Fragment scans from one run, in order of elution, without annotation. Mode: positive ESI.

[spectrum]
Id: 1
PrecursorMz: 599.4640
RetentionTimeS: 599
m/z,INTENSITY (%)
599.464,100.0
597.449,53.5
596.435,36.0
343.214,17.1
341.199,6.8
340.187,4.8
344.217,4.4
339.184,3.1
342.208,1.6
553.455,1.5

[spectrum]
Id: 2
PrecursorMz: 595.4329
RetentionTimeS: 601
m/z,INTENSITY (%)
595.432,100.0
592.441,8.6
339.183,7.3
593.450,5.3
593.391,5.3
341.198,4.8
343.217,4.7
592.680,3.9
339.225,2.2
337.165,1.8

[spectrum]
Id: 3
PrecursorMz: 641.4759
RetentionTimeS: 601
m/z,INTENSITY (%)
641.474,100.0
639.458,40.4
500.479,22.2
518.488,21.1
638.449,20.8
502.493,17.3
581.452,17.1
520.505,17.0
579.439,14.1
262.239,12.5

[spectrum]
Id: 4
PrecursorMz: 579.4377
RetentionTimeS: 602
m/z,INTENSITY (%)
579.437,100.0
323.188,7.4
577.420,5.6
324.190,1.8
325.200,0.6
107.060,0.6
321.174,0.6
327.220,0.5
119.061,0.5

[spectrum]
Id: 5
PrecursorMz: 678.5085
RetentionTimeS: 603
m/z,INTENSITY (%)
678.508,100.0
422.262,65.2
612.496,42.7
423.265,21.6
613.498,21.6
676.503,13.7
675.501,10.1
424.269,5.4
611.513,4.6
675.593,4.2

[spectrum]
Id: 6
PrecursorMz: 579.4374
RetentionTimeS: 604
m/z,INTENSITY (%)
579.437,100.0
577.421,18.5
323.187,15.0
324.191,2.9
321.172,2.6
325.205,1.7
327.220,1.1
327.183,1.1
109.075,0.8
149.074,0.7

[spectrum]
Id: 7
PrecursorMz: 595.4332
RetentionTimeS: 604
m/z,INTENSITY (%)
595.432,100.0
339.185,3.5
592.439,3.1
593.442,2.2
341.199,1.6
592.679,1.1
593.683,0.7
310.298,0.6
340.189,0.5

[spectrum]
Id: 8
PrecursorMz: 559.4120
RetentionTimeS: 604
m/z,INTENSITY (%)
559.410,100.0
557.452,29.7
307.193,12.0
161.112,8.7
159.097,6.3
301.205,6.2
121.076,6.1
556.438,5.1
301.169,4.9
107.058,4.8

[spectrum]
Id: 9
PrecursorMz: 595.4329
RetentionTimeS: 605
m/z,INTENSITY (%)
595.433,100.0
339.183,3.6
341.201,1.7
592.673,0.9
340.188,0.8
593.451,0.6

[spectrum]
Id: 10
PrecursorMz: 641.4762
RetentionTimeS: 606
m/z,INTENSITY (%)
641.476,100.0
385.229,53.0
639.458,35.4
357.231,27.2
581.450,25.6
341.236,10.9
518.491,10.5
386.229,9.5
582.455,9.2
520.506,8.0

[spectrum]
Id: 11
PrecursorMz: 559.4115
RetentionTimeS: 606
m/z,INTENSITY (%)
557.453,100.0
559.414,49.4
301.204,24.1
556.436,9.8
173.109,7.4
161.111,6.9
147.095,6.9
145.080,6.5
307.192,6.2
159.099,5.6

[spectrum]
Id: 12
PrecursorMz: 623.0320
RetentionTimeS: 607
m/z,INTENSITY (%)
623.031,100.0
540.004,90.8
477.986,31.3
558.014,24.8
393.964,17.8
475.989,17.8
455.980,16.9
415.967,12.3
413.973,9.5
541.008,8.8

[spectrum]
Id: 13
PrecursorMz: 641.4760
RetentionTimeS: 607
m/z,INTENSITY (%)
641.475,100.0
385.229,58.0
639.460,38.0
357.233,29.7
581.452,21.9
386.233,14.9
383.214,14.8
341.237,9.9
582.457,9.4
579.432,8.5

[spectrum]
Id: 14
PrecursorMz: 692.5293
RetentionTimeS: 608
m/z,INTENSITY (%)
692.527,100.0
628.526,27.9
438.298,19.9
689.498,17.3
374.295,14.4
630.543,9.9
629.532,9.8
690.519,8.2
439.297,6.5
83.057,4.6

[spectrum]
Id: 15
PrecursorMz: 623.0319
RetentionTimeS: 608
m/z,INTENSITY (%)
623.033,100.0
540.003,74.8
558.014,22.6
477.985,22.0
475.990,16.6
393.963,15.2
455.983,15.1
541.006,12.2
413.970,11.5
415.965,9.2

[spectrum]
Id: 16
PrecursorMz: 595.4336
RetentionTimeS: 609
m/z,INTENSITY (%)
595.433,100.0
339.184,15.3
592.438,6.2
341.198,4.4
593.446,3.9
340.188,3.7
592.677,2.1
343.212,1.4
593.679,1.3
337.202,0.8

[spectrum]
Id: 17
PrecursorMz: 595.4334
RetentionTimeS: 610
m/z,INTENSITY (%)
595.433,100.0
339.184,20.8
592.440,8.2
340.187,5.5
593.447,4.3
341.197,3.2
343.214,1.3
592.676,1.0
593.672,0.8
567.436,0.6

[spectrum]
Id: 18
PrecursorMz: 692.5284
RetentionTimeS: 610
m/z,INTENSITY (%)
692.528,100.0
438.298,26.8
628.529,23.7
374.295,14.2
629.531,11.1
439.300,8.9
630.535,3.7
375.302,3.4
689.515,3.3
690.533,2.6

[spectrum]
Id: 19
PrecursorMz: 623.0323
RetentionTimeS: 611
m/z,INTENSITY (%)
623.032,100.0
540.005,77.8
477.985,27.7
558.014,22.6
475.989,17.5
393.964,16.1
455.982,11.6
541.005,9.7
415.965,9.5
413.972,9.3

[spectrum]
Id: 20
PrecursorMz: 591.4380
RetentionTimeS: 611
m/z,INTENSITY (%)
591.437,100.0
339.186,51.0
589.475,17.0
588.497,12.4
588.461,9.2
588.557,4.7
135.094,3.2
323.189,3.1
332.211,3.1
105.043,3.0

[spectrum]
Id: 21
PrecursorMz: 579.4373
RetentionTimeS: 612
m/z,INTENSITY (%)
579.437,100.0
323.187,5.9
577.423,2.5
324.191,1.2
321.172,1.2

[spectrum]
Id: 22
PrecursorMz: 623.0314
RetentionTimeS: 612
m/z,INTENSITY (%)
623.031,100.0
540.003,85.9
477.986,32.6
558.015,29.0
455.981,19.5
393.964,16.5
475.988,15.7
415.966,13.3
558.483,12.7
413.970,10.3

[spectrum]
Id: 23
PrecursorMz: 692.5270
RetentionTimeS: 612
m/z,INTENSITY (%)
692.528,100.0
558.486,45.1
689.531,37.6
438.293,36.3
628.525,29.1
690.532,24.0
367.217,18.6
559.489,12.7
374.296,12.5
629.532,9.8

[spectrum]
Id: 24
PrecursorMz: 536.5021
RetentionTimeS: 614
m/z,INTENSITY (%)
262.240,100.0
263.243,21.1
280.251,19.1
250.240,8.8
281.255,4.0
256.250,3.4
518.487,3.0
264.246,2.6
251.242,1.8
245.211,1.6

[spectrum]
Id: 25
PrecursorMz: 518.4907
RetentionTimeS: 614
m/z,INTENSITY (%)
262.240,100.0
263.243,19.0
280.252,14.6
250.239,5.2
281.254,3.2
94.037,3.1
256.251,2.7
251.244,2.5
518.496,2.5
93.041,2.3

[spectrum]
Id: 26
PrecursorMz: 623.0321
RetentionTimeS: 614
m/z,INTENSITY (%)
623.031,100.0
540.004,90.5
477.986,37.7
558.014,28.2
475.988,22.0
393.962,20.8
558.484,18.5
455.984,15.3
413.971,11.8
331.945,10.8

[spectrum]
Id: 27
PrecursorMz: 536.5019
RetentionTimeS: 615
m/z,INTENSITY (%)
262.240,100.0
280.253,18.9
263.244,14.5
250.238,6.5
119.060,5.8
256.250,4.6
282.269,4.6
533.455,3.6
121.077,3.5
95.058,3.5

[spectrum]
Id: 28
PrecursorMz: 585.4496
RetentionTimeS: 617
m/z,INTENSITY (%)
585.448,100.0
583.467,46.3
582.455,11.3
327.219,4.0
583.393,1.9
328.221,1.4
105.043,1.3
329.197,1.2
157.081,1.1
119.061,1.1

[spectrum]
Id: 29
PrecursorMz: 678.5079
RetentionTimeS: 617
m/z,INTENSITY (%)
422.260,100.0
423.264,22.8
678.508,20.7
675.515,15.7
424.272,8.3
676.523,8.3
614.514,3.9
611.440,2.0
383.366,1.9
425.276,1.6

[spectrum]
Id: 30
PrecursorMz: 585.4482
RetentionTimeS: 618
m/z,INTENSITY (%)
585.449,100.0
583.469,39.4
582.457,17.3
327.220,3.4
326.210,1.9
329.202,1.9
149.075,1.5
301.204,1.4
267.199,1.4
161.111,1.4

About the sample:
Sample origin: Sarcophyton glaucum
MS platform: maXis
Extract: dichloromethane-methanol (1:1)
Genotype: clade F
Latitude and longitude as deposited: 7.70 N, 134.56 E
Material: soft coral tissue, dried
Method: C18 reverse phase, ESI positive, maXis
Data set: Sarcophyton coral samples from Palau
Tags: coral
MassIVE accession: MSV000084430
